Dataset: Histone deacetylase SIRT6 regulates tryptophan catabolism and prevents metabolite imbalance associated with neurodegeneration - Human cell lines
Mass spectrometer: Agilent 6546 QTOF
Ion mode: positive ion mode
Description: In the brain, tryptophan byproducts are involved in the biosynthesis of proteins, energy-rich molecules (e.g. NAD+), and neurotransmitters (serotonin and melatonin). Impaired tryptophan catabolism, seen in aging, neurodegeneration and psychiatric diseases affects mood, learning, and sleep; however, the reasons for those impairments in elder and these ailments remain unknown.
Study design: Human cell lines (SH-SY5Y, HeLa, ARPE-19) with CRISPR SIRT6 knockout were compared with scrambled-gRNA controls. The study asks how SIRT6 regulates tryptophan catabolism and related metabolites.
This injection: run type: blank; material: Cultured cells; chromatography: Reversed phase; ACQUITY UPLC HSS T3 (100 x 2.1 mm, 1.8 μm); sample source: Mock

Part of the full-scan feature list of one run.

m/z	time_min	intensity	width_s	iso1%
852.529	9.65	2.0e4	11	-
873.386	9.65	1.6e4	11	-
778.514	9.65	1.6e4	18	-
805.214	9.65	1.5e4	14	-
778.385	9.65	1.4e4	16	-
795.854	9.65	1.3e4	10	-
918.222	9.65	1.2e4	28	-
894.965	9.65	1.2e4	8	99
992.490	9.65	1.1e4	15	-
941.994	9.65	1.1e4	16	-
991.340	9.65	1.0e4	13	-
873.532	9.65	1.0e4	10	-
916.036	9.65	9.9e3	9	-
870.606	9.65	9.4e3	14	-
994.704	9.65	9.3e3	9	-
948.893	9.65	9.3e3	10	-
832.747	9.67	1.9e4	30	-
942.150	9.67	1.9e4	34	-
873.285	9.67	1.8e4	19	-
895.114	9.67	1.8e4	10	-
813.977	9.67	1.3e4	19	-
895.253	9.67	1.2e4	21	-
918.144	9.67	1.2e4	31	-
900.366	9.67	1.2e4	53	-
885.598	9.67	1.1e4	9	-
870.055	9.67	1.1e4	15	-
852.952	9.67	1.0e4	21	-
910.317	9.67	1.0e4	28	-
926.774	9.67	9.7e3	11	-
941.939	9.67	9.0e3	10	165
82.026	9.67	8.4e3	11	-
895.101	9.69	2.1e4	13	-
918.097	9.69	1.9e4	38	-
895.021	9.69	1.9e4	26	-
967.631	9.69	1.5e4	23	79
991.623	9.69	1.5e4	18	-
873.139	9.69	1.4e4	8	-
795.868	9.69	1.4e4	38	-
948.677	9.69	1.4e4	20	-
832.570	9.69	1.3e4	11	-
942.022	9.69	1.3e4	11	-
778.472	9.69	1.2e4	13	-
778.557	9.69	1.1e4	23	-
968.921	9.69	9.6e3	6	-
916.068	9.69	9.5e3	9	-
813.791	9.71	2.0e4	20	-
917.941	9.71	1.5e4	14	-
918.161	9.71	1.4e4	13	-
778.410	9.71	1.3e4	20	-
948.712	9.71	1.2e4	14	-
917.860	9.71	1.2e4	9	-
895.283	9.71	1.1e4	21	-
946.949	9.71	8.5e3	11	138
895.091	9.73	1.8e4	36	-
813.882	9.73	1.7e4	29	-
967.612	9.73	1.7e4	51	-
895.202	9.73	1.6e4	19	-
967.457	9.73	1.2e4	11	98
761.927	9.73	1.0e4	11	-
907.027	9.73	9.6e3	15	-
838.154	9.73	9.4e3	8	-
942.710	9.73	9.4e3	8	-
894.910	9.73	9.3e3	10	-
990.001	9.73	9.0e3	8	-
942.126	9.76	2.1e4	50	-
967.674	9.76	1.5e4	8	78
967.509	9.76	1.4e4	13	-
894.999	9.76	1.3e4	15	-
795.824	9.76	1.3e4	8	-
900.453	9.76	1.3e4	64	-
941.565	9.76	1.2e4	51	-
852.354	9.76	1.1e4	15	-
918.486	9.76	1.1e4	48	-
969.205	9.76	1.1e4	8	-
837.991	9.76	1.1e4	14	-
895.324	9.76	1.0e4	13	-
872.741	9.76	9.9e3	10	-
941.612	9.76	9.8e3	35	-
991.816	9.76	9.8e3	24	-
845.509	9.76	8.6e3	18	-
852.498	9.78	2.1e4	13	-
918.039	9.78	1.6e4	9	-
813.736	9.78	1.4e4	9	-
986.113	9.78	1.3e4	10	-
991.491	9.78	1.3e4	20	-
918.402	9.78	1.0e4	19	-
947.962	9.78	9.5e3	6	-
873.620	9.78	9.2e3	13	-
926.701	9.78	8.6e3	11	-
942.200	9.80	1.9e4	28	-
917.948	9.80	1.5e4	26	-
832.691	9.80	1.5e4	40	-
894.986	9.80	1.5e4	14	-
942.315	9.80	1.4e4	16	-
813.899	9.80	1.3e4	18	-
985.924	9.80	1.3e4	49	-
853.017	9.80	1.2e4	13	-
900.584	9.80	1.2e4	89	-
778.360	9.80	1.0e4	8	-
813.705	9.80	9.9e3	8	-
873.270	9.82	2.0e4	29	-
873.364	9.82	1.6e4	31	-
967.644	9.82	1.4e4	30	-
994.351	9.82	1.3e4	40	-
870.322	9.82	1.3e4	46	-
942.476	9.82	1.2e4	251	-
918.191	9.82	1.1e4	11	-
873.923	9.82	1.0e4	15	-
932.883	9.82	1.0e4	9	-
857.100	9.82	9.2e3	11	-
838.035	9.82	8.6e3	15	-
888.112	9.82	8.4e3	11	-
795.747	9.84	1.7e4	15	-
832.630	9.84	1.3e4	33	-
852.706	9.84	1.3e4	29	-
778.427	9.84	1.3e4	34	-
942.349	9.84	1.2e4	28	-
830.374	9.84	1.1e4	14	-
872.906	9.84	1.1e4	11	-
778.542	9.84	1.1e4	6	-
778.578	9.84	9.7e3	14	-
926.581	9.84	9.5e3	10	-
873.736	9.84	9.4e3	10	-
942.729	9.84	8.7e3	9	-
266.078	9.86	4.6e4	5	-
895.223	9.86	1.6e4	33	-
994.484	9.86	1.6e4	39	-
813.808	9.86	1.5e4	26	-
186.221	9.86	1.4e4	20	-
967.534	9.86	1.3e4	44	-
994.269	9.86	1.3e4	6	-
870.459	9.86	1.2e4	6	-
994.637	9.86	9.6e3	20	-
805.299	9.86	8.0e3	13	-
895.184	9.88	1.6e4	11	-
795.813	9.88	1.5e4	29	-
967.700	9.88	1.4e4	48	-
942.029	9.88	1.2e4	9	-
988.999	9.88	1.2e4	9	-
873.706	9.88	1.1e4	19	-
933.000	9.88	1.1e4	28	-
894.969	9.88	1.1e4	9	-
918.567	9.88	8.6e3	15	-
202.216	9.90	5.1e4	5	-
144.138	9.90	4.5e4	5	-
813.846	9.90	1.5e4	23	-
991.065	9.90	1.3e4	18	-
994.518	9.90	1.3e4	50	-
917.891	9.90	1.2e4	33	-
795.707	9.90	1.2e4	13	-
918.157	9.90	1.2e4	9	-
968.302	9.90	9.6e3	8	-
926.648	9.90	9.4e3	15	-
895.355	9.90	7.9e3	13	-
222.146	9.92	1.8e4	10	-
926.749	9.92	1.4e4	58	-
852.606	9.92	1.4e4	16	-
942.052	9.92	1.4e4	13	-
200.164	9.92	1.3e4	9	-
852.371	9.92	1.2e4	10	-
988.479	9.92	1.0e4	5	-
948.894	9.92	9.5e3	11	-
895.052	9.94	1.8e4	30	-
994.380	9.94	1.6e4	24	-
994.412	9.94	1.6e4	28	-
832.763	9.94	1.5e4	24	-
832.737	9.94	1.3e4	16	-
991.251	9.94	1.3e4	39	-
917.913	9.94	1.2e4	26	-
942.099	9.94	1.2e4	20	-
994.658	9.94	1.1e4	16	-
942.331	9.94	1.1e4	28	-
918.643	9.94	9.5e3	13	-
942.751	9.94	9.4e3	23	-
968.669	9.94	9.2e3	14	-
942.971	9.94	9.0e3	24	-
933.834	9.94	8.8e3	26	-
315.177	9.96	3.0e4	9	-
873.461	9.96	1.5e4	25	-
895.067	9.96	1.4e4	25	-
917.996	9.96	1.3e4	19	-
942.264	9.96	1.2e4	9	-
967.754	9.96	1.2e4	23	-
933.060	9.96	1.1e4	20	-
872.868	9.96	1.0e4	11	-
759.351	9.96	9.4e3	15	-
910.239	9.96	8.7e3	34	-
243.156	9.99	1.8e4	10	-
925.746	9.99	1.5e4	15	-
918.113	9.99	1.4e4	18	-
941.996	9.99	1.4e4	31	-
991.382	9.99	1.2e4	14	-
918.215	9.99	1.1e4	8	-
933.890	9.99	1.1e4	11	-
852.667	9.99	1.1e4	14	-
942.517	9.99	1.1e4	15	-
944.494	9.99	1.0e4	40	95
873.116	9.99	9.6e3	25	-
942.160	10.01	1.7e4	5	-
967.495	10.01	1.3e4	29	-
986.025	10.01	1.3e4	20	-
986.113	10.01	1.2e4	46	-
942.393	10.01	1.0e4	8	-
795.756	10.01	9.8e3	20	-
910.393	10.01	9.7e3	10	-
910.009	10.01	9.6e3	18	-
853.079	10.01	9.4e3	14	-
967.400	10.01	8.9e3	10	-
143.039	10.01	8.2e3	10	-
178.159	10.03	1.9e4	5	-
873.182	10.03	1.6e4	18	-
994.489	10.03	1.2e4	8	-
895.143	10.03	1.2e4	11	-
942.054	10.03	1.2e4	20	-
968.744	10.03	1.1e4	10	-
933.720	10.03	9.2e3	11	-
845.233	10.03	8.7e3	10	-
948.856	10.03	8.7e3	15	-
997.473	10.03	8.6e3	11	-
852.518	10.05	1.7e4	24	-
873.319	10.05	1.4e4	21	-
927.079	10.05	1.1e4	130	-
900.539	10.05	1.1e4	40	-
832.575	10.05	9.1e3	11	-
622.914	10.05	8.2e3	11	-
221.114	10.07	1.8e4	9	-
852.566	10.07	1.6e4	19	-
967.513	10.07	1.1e4	19	-
832.721	10.07	1.1e4	18	-
813.860	10.07	1.0e4	19	-
952.979	10.07	8.6e3	8	-
927.445	10.07	8.2e3	11	-
832.640	10.09	1.0e4	14	-
946.949	10.09	1.0e4	10	-
267.178	10.11	4.5e4	5	-
873.248	10.11	1.5e4	29	-
991.123	10.11	1.4e4	38	-
852.425	10.11	1.3e4	8	-
942.175	10.11	1.2e4	30	-
967.593	10.11	1.1e4	10	-
967.462	10.11	1.1e4	23	-
942.287	10.11	1.1e4	30	-
852.676	10.11	9.5e3	9	-
918.125	10.13	1.1e4	28	-
845.369	10.13	9.6e3	40	-
967.544	10.13	9.5e3	11	-
895.282	10.13	8.7e3	11	-
852.466	10.15	1.3e4	10	-
873.372	10.15	1.2e4	38	-
884.743	10.15	1.1e4	11	-
895.204	10.15	1.1e4	24	-
917.999	10.15	1.0e4	41	-
916.103	10.15	9.9e3	16	-
941.146	10.15	9.5e3	11	-
919.687	10.15	8.7e3	6	-
795.847	10.15	8.3e3	8	-
933.890	10.15	7.8e3	8	-
852.573	10.17	1.3e4	20	-
832.791	10.17	1.1e4	13	-
967.727	10.17	1.1e4	18	-
985.843	10.17	8.1e3	15	-
941.158	10.17	8.1e3	21	-
968.755	10.17	7.8e3	8	-
910.090	10.19	1.2e4	16	-
942.257	10.19	1.1e4	8	-
141.091	10.19	1.0e4	13	-
991.062	10.19	7.9e3	31	-
895.171	10.22	1.2e4	28	-
942.195	10.22	1.1e4	6	-
832.853	10.22	1.1e4	13	-
832.782	10.22	9.6e3	14	-
967.561	10.22	9.5e3	16	-
949.954	10.22	7.8e3	10	-
942.152	10.24	1.1e4	21	-
895.252	10.24	1.1e4	13	-
988.764	10.24	7.6e3	38	-
191.104	10.26	2.2e4	19	-
941.968	10.26	1.2e4	16	-
994.455	10.26	1.1e4	9	-
869.747	10.26	1.1e4	15	-
873.217	10.26	8.1e3	11	-
169.122	10.28	1.7e4	20	-
941.345	10.28	1.5e4	14	-
852.453	10.28	1.1e4	9	-
994.537	10.28	1.1e4	16	-
942.074	10.28	9.8e3	16	-
942.014	10.28	9.2e3	14	-
967.585	10.28	9.0e3	24	-
237.146	10.28	8.3e3	23	-
873.330	10.30	1.1e4	31	-
910.729	10.30	9.8e3	9	-
967.478	10.30	9.1e3	25	-
991.992	10.30	8.5e3	6	-
942.105	10.30	8.2e3	10	-
942.228	10.30	8.0e3	13	-
852.495	10.32	1.1e4	23	-
986.081	10.32	8.8e3	14	-
852.428	10.34	1.0e4	5	-
994.999	10.34	9.1e3	9	-
832.770	10.34	9.0e3	23	-
886.076	10.34	8.0e3	26	-
943.379	10.34	7.8e3	9	-
967.671	10.34	7.7e3	10	-
383.250	10.36	2.9e4	5	-
193.119	10.36	2.1e4	6	-
171.138	10.36	2.0e4	8	-
122.089	10.36	1.2e4	10	-
98.984	10.36	1.0e4	169	-
852.532	10.36	1.0e4	11	-
946.948	10.36	8.6e3	29	-
993.999	10.36	8.3e3	10	-
830.477	10.36	8.2e3	9	-
869.748	10.36	8.0e3	19	-
200.237	10.38	2.0e4	5	-
869.605	10.38	9.6e3	25	-
895.048	10.38	9.3e3	18	-
942.191	10.38	9.0e3	9	-
990.997	10.38	8.2e3	18	-
852.475	10.40	1.1e4	25	-
986.197	10.40	1.0e4	10	-
895.077	10.40	8.8e3	26	-
990.997	10.40	8.7e3	41	-
942.057	10.42	8.5e3	21	-
927.084	10.42	8.2e3	13	-
941.429	10.44	1.2e4	25	-
153.982	10.44	8.7e3	109	-
942.379	10.44	8.3e3	15	-
988.588	10.44	7.9e3	25	-
994.505	10.44	7.8e3	9	-
832.717	10.47	8.6e3	13	-
813.747	10.47	7.8e3	16	-
917.736	10.49	9.8e3	65	-
924.499	10.51	9.0e3	26	-
869.896	10.51	8.9e3	9	-
852.523	10.51	8.6e3	15	-
873.308	10.51	8.0e3	24	-
156.138	10.53	1.7e4	6	-
891.665	10.53	8.6e3	10	-
870.461	10.53	7.9e3	44	-
832.646	10.53	7.6e3	5	-
190.125	10.55	4.4e4	5	-
151.111	10.55	2.1e4	6	-
994.473	10.59	9.2e3	8	-
274.092	10.59	9.0e3	19	-
941.565	10.59	7.9e3	10	-
193.158	10.61	2.7e4	10	-
211.169	10.61	2.3e4	13	-
918.077	10.61	9.2e3	48	-
214.180	10.61	9.2e3	6	-
175.148	10.61	9.1e3	9	-
900.365	10.61	8.3e3	13	-
225.157	10.63	2.5e4	5	-
941.990	10.63	8.7e3	11	-
750.009	10.63	8.4e3	46	-
173.164	10.65	2.7e4	6	-
916.397	10.65	1.1e4	120	-
235.130	10.67	2.2e4	8	-
230.174	10.67	1.2e4	8	-
259.212	10.70	3.9e4	5	-
199.180	10.70	3.3e4	5	-
302.115	10.72	3.5e4	5	-
258.206	10.72	9.6e3	5	-
985.925	10.72	8.9e3	41	-
299.109	10.74	3.7e4	5	-
257.172	10.74	2.0e4	6	-
916.732	10.74	1.7e4	79	-
917.402	10.74	1.6e4	93	-
235.190	10.74	1.5e4	10	-
301.198	10.74	1.3e4	13	-
145.049	10.74	8.3e3	124	-
213.102	10.76	4.6e4	5	-
345.224	10.76	1.0e4	10	-
279.216	10.76	9.8e3	11	-
340.268	10.76	8.5e3	9	-
267.167	10.78	1.3e4	5	-
926.431	10.78	8.5e3	9	-
208.190	10.80	3.7e4	6	-
268.190	10.80	3.6e4	5	-
115.112	10.80	3.3e4	4	-
59.049	10.80	3.2e4	6	-
764.347	10.80	1.1e4	91	-
173.153	10.80	1.1e4	9	-
290.172	10.82	2.3e4	5	-
754.347	10.82	7.8e3	13	-
763.345	10.84	3.1e4	132	98
406.201	10.84	3.1e4	6	-
694.808	10.84	1.2e4	79	-
758.684	10.86	2.8e4	125	-
237.157	10.88	4.5e4	5	-
215.175	10.88	4.4e4	5	-
214.252	10.88	1.8e4	6	-
991.993	10.88	9.3e3	10	-
186.221	10.88	8.4e3	15	-
82.026	10.90	1.2e4	231	-
952.967	10.90	8.3e3	36	-
163.111	10.93	1.8e4	6	-
210.185	10.93	1.5e4	6	-
213.088	10.93	8.2e3	5	-
284.294	10.97	1.0e4	5	-
365.277	10.99	3.1e4	5	-
